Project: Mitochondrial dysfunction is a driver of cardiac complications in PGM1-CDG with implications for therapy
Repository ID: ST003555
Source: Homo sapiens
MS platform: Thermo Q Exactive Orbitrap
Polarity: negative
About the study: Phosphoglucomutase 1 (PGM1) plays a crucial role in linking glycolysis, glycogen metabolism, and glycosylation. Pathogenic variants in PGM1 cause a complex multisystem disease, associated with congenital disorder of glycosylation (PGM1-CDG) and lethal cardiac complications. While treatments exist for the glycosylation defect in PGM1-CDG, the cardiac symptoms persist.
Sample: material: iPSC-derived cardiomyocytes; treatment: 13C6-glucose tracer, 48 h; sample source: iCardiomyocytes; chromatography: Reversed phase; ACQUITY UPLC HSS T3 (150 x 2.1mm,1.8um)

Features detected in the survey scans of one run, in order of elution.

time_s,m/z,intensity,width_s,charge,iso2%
1396,513.319,5.7e5,17,-,-
1396,308.147,7.2e6,14,-,-
1396,455.312,2.3e6,17,-,-
1396,227.142,2.2e6,14,1,20
1396,475.279,2.0e6,12,-,-
1396,322.132,1.1e6,13,-,-
1396,328.248,9.8e5,17,1,-
1396,192.139,9.2e5,47,-,-
1397,385.270,2.4e6,15,1,-
1397,507.344,6.1e5,14,-,-
1397,326.069,4.8e5,11,-,-
1397,116.929,1.2e7,82,-,-
1397,436.219,3.8e6,15,1,7
1398,309.151,1.1e6,14,-,-
1398,439.317,7.3e5,17,-,-
1398,226.140,3.4e6,7,-,-
1398,226.155,6.8e5,11,-,-
1398,386.254,6.5e5,16,-,-
1398,482.295,6.3e5,11,-,-
1398,390.150,6.2e5,15,-,-
1399,270.243,5.8e6,16,1,-
1399,270.134,2.6e6,13,1,-
1400,282.134,1.1e6,13,-,-
1400,481.292,2.1e6,12,-,-
1400,244.119,7.6e5,22,-,-
1400,476.282,5.5e5,11,-,-
1401,525.355,2.4e6,13,1,-
1401,438.286,6.8e5,11,-,-
1402,224.093,5.1e5,13,-,-
1402,300.145,5.9e5,58,-,-
1402,527.407,5.7e5,13,-,-
1403,180.103,7.1e5,22,-,-
1404,271.155,2.2e6,17,1,-
1404,256.119,8.0e5,16,-,-
1404,210.114,7.5e5,52,-,-
1404,313.213,2.0e6,16,1,-
1404,314.197,1.4e6,18,1,-
1404,528.329,5.0e5,15,-,-
1405,164.084,5.4e5,16,-,-
1406,450.297,7.1e5,12,-,-
1406,281.187,6.2e5,17,-,-
1406,338.269,4.9e5,16,-,-
1408,119.035,5.1e6,461,-,-
1408,228.160,7.3e6,37,1,-
1408,223.145,5.7e6,16,-,-
1411,282.207,4.4e6,16,1,-
1411,379.296,2.0e6,14,1,-
1411,301.213,1.7e6,21,-,-
1411,509.360,7.3e5,20,-,-
1411,224.148,7.2e5,16,-,-
1412,241.192,9.0e5,20,-,-
1413,140.080,5.3e5,16,-,-
1414,252.160,1.3e6,57,1,-
1415,355.259,9.2e5,19,1,-
1415,264.196,7.2e5,17,-,-
1416,139.076,6.3e6,19,-,-
1416,230.139,8.6e5,15,-,-
1416,221.129,5.4e5,17,-,-
1416,130.944,1.6e7,10,1,-
1416,253.155,2.5e6,25,-,-
1416,199.098,6.0e5,15,-,-
1417,127.113,1.2e6,14,-,-
1417,314.160,1.2e6,54,-,-
1417,343.231,5.1e5,23,-,-
1417,196.098,2.9e6,13,1,-
1417,85.030,1.2e6,22,-,-
1417,117.056,6.7e5,37,-,-
1419,342.228,2.8e6,21,-,-
1420,206.119,1.6e6,18,1,-
1420,222.113,4.8e5,50,-,-
1421,343.259,8.6e6,24,-,-
1421,510.392,8.0e5,13,1,-
1421,329.207,7.3e5,15,-,-
1421,523.339,5.0e5,21,-,-
1422,283.239,1.4e6,21,1,-
1423,344.262,1.6e6,23,-,-
1423,296.186,2.2e6,29,1,-
1423,168.139,5.1e5,22,-,-
1423,319.215,5.1e5,21,-,-
1424,411.322,2.2e6,14,-,-
1424,295.202,1.2e6,18,1,-
1424,329.244,7.6e5,27,-,-
1425,456.316,5.3e5,12,-,-
1426,158.119,7.1e6,127,1,-
1426,207.150,3.6e6,26,1,-
1426,200.166,7.2e5,17,-,-
1426,169.017,6.6e5,60,-,-
1426,412.326,5.9e5,14,-,-
1426,264.137,4.8e5,18,-,-
1426,212.165,9.4e6,19,1,-
1427,224.165,1.6e6,29,1,-
1428,340.212,5.6e6,18,1,-
1428,507.344,5.0e5,13,-,-
1429,214.145,3.8e6,32,-,-
1429,197.118,6.8e5,42,-,-
1429,220.098,5.7e5,12,-,-
1429,279.207,4.9e5,20,-,-
1431,270.134,8.4e6,12,1,-
1432,199.134,9.4e5,27,-,-
1434,130.944,1.5e7,19,-,-
1434,213.113,1.1e7,12,1,-
1434,169.123,1.6e6,10,1,-
1434,113.022,6.0e5,58,-,-
1435,123.082,1.5e6,13,-,-
1435,541.422,5.6e5,9,1,-
1436,300.181,1.5e7,14,1,-
1436,222.150,2.9e6,19,1,-
1436,223.020,1.9e6,167,-,-
1436,467.313,1.3e6,9,1,-
1436,370.259,8.4e5,14,1,-
1436,510.329,6.0e5,12,-,-
1436,240.160,1.4e7,14,1,-
1436,286.165,2.0e6,21,1,-
1436,182.119,1.1e6,17,-,-
1436,328.176,6.4e5,39,-,-
1437,215.129,3.2e6,13,-,-
1438,224.093,6.6e5,13,-,-
1438,169.048,7.5e5,62,-,-
1439,370.186,8.2e5,15,-,-
1439,243.171,6.5e5,34,-,-
1439,272.150,6.2e5,20,-,-
1439,242.132,1.1e6,9,-,-
1439,242.145,7.7e5,5,-,-
1439,357.238,6.3e5,27,-,-
1440,282.171,2.4e6,33,1,-
1440,127.001,1.8e6,170,-,-
1441,171.158,6.7e5,14,-,-
1441,483.308,2.0e6,11,1,-
1441,144.103,9.3e5,31,-,-
1442,485.287,4.1e6,10,1,-
1442,129.092,1.5e6,41,-,-
1442,198.150,1.1e6,18,-,-
1442,170.155,7.3e6,14,-,-
1442,324.142,3.1e6,13,1,-
1442,342.064,2.3e6,13,1,-
1442,254.176,5.7e5,22,-,-
1443,452.214,2.2e6,14,-,-
1443,283.103,1.2e6,115,-,-
1443,485.323,8.7e5,11,1,-
1443,243.137,6.7e5,14,-,-
1444,242.146,1.1e6,7,1,-
1445,250.181,6.8e5,18,-,-
1445,253.192,3.3e6,13,1,-
1445,242.133,1.6e6,13,-,-
1446,208.098,9.1e5,18,-,-
1447,208.134,3.0e6,15,1,-
1447,366.262,1.1e6,11,1,-
1447,223.095,9.3e5,11,-,-
1447,241.156,6.9e5,17,-,-
1447,443.385,5.0e5,10,-,-
1448,294.170,3.6e6,11,-,-
1448,297.218,5.3e5,14,-,-
1449,130.944,1.5e7,7,-,-
1449,328.212,2.3e6,13,1,-
1449,494.334,7.2e5,10,-,-
1449,526.166,5.5e5,10,-,-
1449,223.145,2.9e6,10,1,-
1449,251.132,1.2e6,13,-,-
1449,242.147,1.0e6,10,-,-
1450,274.202,3.5e6,12,1,-
1450,268.191,2.2e6,13,-,-
1450,270.091,1.3e6,52,-,-
1450,295.174,6.8e5,10,-,-
1450,337.285,8.7e5,52,-,-
1450,513.355,5.2e5,6,-,-
1451,271.085,1.0e6,48,-,-
1451,255.072,6.9e5,52,-,-
1451,223.083,4.9e5,47,-,-
1451,270.207,1.4e6,10,-,-
1453,330.228,2.0e6,9,1,-
1453,397.307,7.1e5,44,-,-
1453,316.212,5.2e5,45,-,-
1453,73.030,1.6e7,2,-,-
1453,385.306,2.7e6,12,1,-
1453,358.222,8.4e5,15,1,-
1453,242.146,5.9e5,5,-,-
1454,269.088,1.6e7,54,-,-
1454,298.202,5.9e6,10,1,-
1454,209.067,2.8e6,48,-,-
1454,281.186,7.0e5,17,-,-
1454,302.197,2.1e6,9,-,-
1454,270.087,1.7e6,49,-,-
1454,511.412,5.6e5,8,-,-
1455,441.333,6.7e5,10,-,-
1456,308.147,1.5e7,4,1,-
1456,270.171,4.7e6,25,-,-
1456,98.939,5.2e5,221,-,-
1457,131.944,2.6e6,236,-,-
1457,495.344,1.1e6,26,1,-
1457,439.281,6.4e5,11,-,-
1457,508.339,5.0e5,9,-,-
1457,469.328,2.3e6,11,1,-
1457,497.359,1.5e6,12,1,-
1457,513.318,5.2e5,11,-,-
1457,336.142,5.1e5,24,-,-
1458,469.292,4.3e6,13,1,4
1458,455.312,2.1e6,39,1,-
1458,297.181,1.4e6,15,-,-
1458,491.274,8.7e5,10,-,-
1458,418.262,5.8e5,10,-,-
1458,226.116,5.3e5,14,-,-
1458,509.323,5.0e5,21,-,-
1458,226.185,4.9e5,6,-,-
1458,436.219,1.4e7,16,1,8
1458,525.355,2.1e6,45,-,-
1458,497.323,5.2e5,9,-,-
1459,228.149,6.8e6,16,-,-
1459,132.923,4.2e6,131,-,-
1459,226.136,3.0e6,8,-,-
1459,271.174,7.7e5,22,-,-
1459,380.077,6.6e5,16,-,-
1459,481.292,6.4e5,17,-,-
1459,284.103,5.6e5,18,-,-
1459,326.069,2.6e6,14,-,-
1459,541.349,9.3e5,20,-,-
1459,210.142,7.2e5,13,-,-
1459,147.030,6.4e5,48,-,-
1459,77.674,5.9e5,10,-,-
1459,439.317,5.4e5,40,-,-
1459,73.031,5.0e5,6,-,-
1460,227.142,5.2e6,13,-,-
1460,126.129,2.7e6,6,-,-
1460,385.270,2.1e6,25,-,-
1460,262.121,1.5e6,8,1,28
1460,227.138,8.4e5,10,-,-
1460,225.156,8.3e5,4,-,-
1461,128.108,7.3e6,10,1,-
1461,182.155,3.4e6,16,1,-
1461,322.132,1.4e6,23,-,-
1461,324.121,1.4e6,17,-,-
1461,429.260,6.2e5,8,-,-
1462,724.412,3.7e6,15,1,10
1462,467.313,2.2e6,24,-,-
1462,437.222,2.1e6,5,-,-
1462,210.143,1.4e6,11,-,-
1462,510.391,1.2e6,16,1,-
1462,493.328,8.5e5,25,-,-
1462,526.358,6.7e5,33,-,-
1462,100.934,8.5e6,3,-,-
1462,132.923,3.8e6,3,-,-
1462,226.054,1.2e6,3,-,-
1462,973.540,6.1e5,13,1,-
1462,386.273,4.8e5,23,-,-
1463,141.017,1.0e7,6,-,-
1463,477.286,1.3e6,14,-,-
1463,226.109,1.1e6,9,2,-
1463,566.454,9.0e5,29,-,-
1463,386.254,6.2e5,36,-,-
1463,401.265,5.4e5,19,-,-
1463,284.150,1.2e6,18,-,-
1463,521.323,8.6e5,16,-,-
1463,225.158,6.8e5,10,-,-
1463,225.683,6.6e5,7,-,-
1464,229.152,1.2e6,13,-,-
1464,468.316,6.1e5,19,-,-
1465,294.132,1.0e6,35,-,-
1465,246.126,7.5e5,16,-,-
1465,258.171,1.7e6,14,1,-
1465,211.147,1.5e6,17,-,-
1465,450.235,5.8e5,26,-,-
1465,524.371,5.6e5,23,-,-
1466,124.040,7.9e5,17,-,-
1467,258.134,4.7e6,14,1,-
1467,437.222,1.6e6,7,-,-
1467,468.308,7.6e5,14,-,-
1467,421.307,6.0e5,16,-,-
1468,226.054,1.2e6,7,-,-
1468,225.156,6.6e5,6,-,-
1469,226.180,7.0e5,7,-,-
1469,557.283,5.4e5,21,-,-
1469,212.156,3.3e6,18,-,-
1469,147.030,6.5e5,9,-,-
1470,351.264,5.5e5,15,-,-
1472,210.155,3.2e6,17,-,-
1472,210.154,1.6e6,18,-,-
1472,252.124,6.3e5,13,-,-
1473,210.158,7.5e5,15,-,-
1473,338.269,5.7e5,15,-,-
1473,200.129,3.5e6,15,-,-
1474,210.145,2.6e6,11,-,-
1474,292.152,1.0e6,13,-,-
1476,390.150,1.2e6,34,-,-
1476,186.114,6.1e5,225,-,-
1477,128.950,1.1e6,235,-,-
1477,539.334,7.6e5,27,1,-
1479,251.176,1.7e6,14,1,-
1479,481.328,5.3e5,20,-,-
1479,212.165,4.0e6,30,1,-
1479,574.387,1.1e6,10,1,-
1480,225.113,5.1e5,21,-,-
1481,313.213,1.2e6,46,-,-
1481,347.233,8.7e5,15,1,-
1481,142.124,5.3e6,13,1,-
1481,244.155,2.0e6,18,1,-
1481,191.108,6.6e5,16,-,-
1482,471.308,8.3e5,15,-,-
1482,340.285,5.0e5,22,-,-
1483,509.360,4.8e6,11,1,-
1483,312.127,2.0e6,10,1,-
1483,342.227,1.0e7,15,1,-
1483,310.165,1.7e6,17,1,-
1483,171.103,5.4e5,63,-,-
1485,227.129,1.5e7,13,1,-
1485,240.124,1.3e6,20,1,-
1485,454.281,7.8e5,8,1,-
1485,183.139,1.3e6,13,1,-
1486,166.124,9.3e5,12,-,-
1486,330.191,6.5e5,33,-,-
1486,285.181,5.4e5,16,-,-
1487,184.134,5.4e6,13,1,-
1487,116.921,4.7e6,193,-,-
1487,511.339,2.6e6,20,1,-
1487,237.161,5.2e5,18,-,-
1487,456.296,5.1e5,16,-,-
1488,229.144,1.0e7,13,1,-
1490,343.259,1.1e7,15,-,-
1490,344.207,3.4e6,20,-,-
1490,510.392,2.0e6,13,1,-
1490,199.134,9.7e5,19,-,-
1490,319.215,6.7e5,12,-,-
1490,283.239,2.4e6,15,1,-
1490,324.145,5.4e5,12,-,-
1490,113.097,4.8e5,112,-,-
1491,225.161,5.0e5,21,-,-
1491,344.262,2.2e6,15,-,-
1491,138.092,6.2e5,15,-,-
1492,345.210,6.9e5,20,-,-
1493,242.176,5.3e6,14,1,-
1493,238.108,1.0e6,12,-,-
1493,159.103,6.2e6,258,-,-
1493,238.145,1.7e6,22,-,-
1494,289.165,8.1e5,31,-,-
1494,209.118,7.6e5,13,-,-
1494,243.171,2.3e6,14,1,-
1494,142.087,7.3e5,97,-,-
1495,296.150,1.0e6,22,-,-
1495,312.181,3.6e6,21,1,-
1495,483.308,5.7e5,17,-,-
1496,210.146,1.3e6,6,-,-
1496,226.140,9.7e5,7,-,-
1496,266.139,8.6e5,45,-,-
1496,160.106,5.8e5,150,-,-
1497,523.339,1.4e6,26,1,-
1497,236.096,8.1e5,11,-,-
1497,100.077,7.8e5,20,-,-
1498,132.923,4.9e6,58,-,-
1498,356.207,2.7e6,26,1,-
1498,213.149,1.2e6,16,-,-
1498,352.157,5.0e5,46,-,-
1500,228.160,1.4e7,25,-,-
1500,227.176,2.6e6,29,1,-
1501,141.092,1.6e7,5,-,-
1501,116.929,1.1e7,38,-,-
1501,222.150,1.1e6,41,1,-
1501,298.165,1.2e6,33,-,-
1502,268.155,4.6e6,13,1,-
1502,229.164,1.8e6,22,-,-
1503,272.186,2.1e6,71,-,-
1504,507.344,1.6e6,28,1,-
1504,347.233,1.5e6,14,1,-
1504,574.387,7.0e5,11,1,-
1505,407.255,6.4e5,13,-,-
1506,256.155,1.2e7,13,1,-
1506,223.095,4.5e6,15,1,-
1506,327.264,4.8e5,13,-,-
1506,354.191,2.3e6,11,1,-
1508,116.929,1.1e7,14,-,-
1508,254.176,6.3e6,16,1,-
1508,155.002,1.4e6,249,-,-
1508,225.149,1.1e6,14,-,-
1508,100.934,8.8e6,60,-,-
1508,367.296,1.2e6,14,-,-
1508,255.171,5.8e5,16,-,-
1509,210.146,6.7e5,16,-,-
1510,369.275,5.3e5,21,-,-
1510,183.139,1.5e6,14,-,-
1510,147.030,5.9e5,197,-,-
1512,214.181,1.7e6,333,-,-
1512,153.092,1.1e6,28,-,-
1512,295.202,1.3e7,13,1,-
1512,522.355,1.8e6,12,1,-
1513,239.176,1.4e6,13,1,-
1513,285.218,5.7e5,16,-,-
1513,187.134,5.3e5,13,-,-
1514,303.228,2.4e6,14,-,-
1514,252.160,1.2e6,73,-,-
1515,208.101,7.2e5,9,-,-
1516,284.150,1.8e6,10,-,-
1516,201.150,8.0e5,10,-,-
1517,284.186,3.0e6,20,1,-
1517,143.108,1.3e7,14,1,-
1517,340.212,6.5e6,17,-,-
1517,298.274,5.7e5,14,-,-
1518,209.106,1.1e6,10,-,-
1518,295.154,6.3e5,11,-,-
1519,341.215,1.4e6,17,-,-
1520,328.248,5.3e5,14,-,-
1521,296.186,1.1e7,18,1,-
1521,301.213,1.5e6,14,1,-
1521,264.160,8.3e5,14,-,-
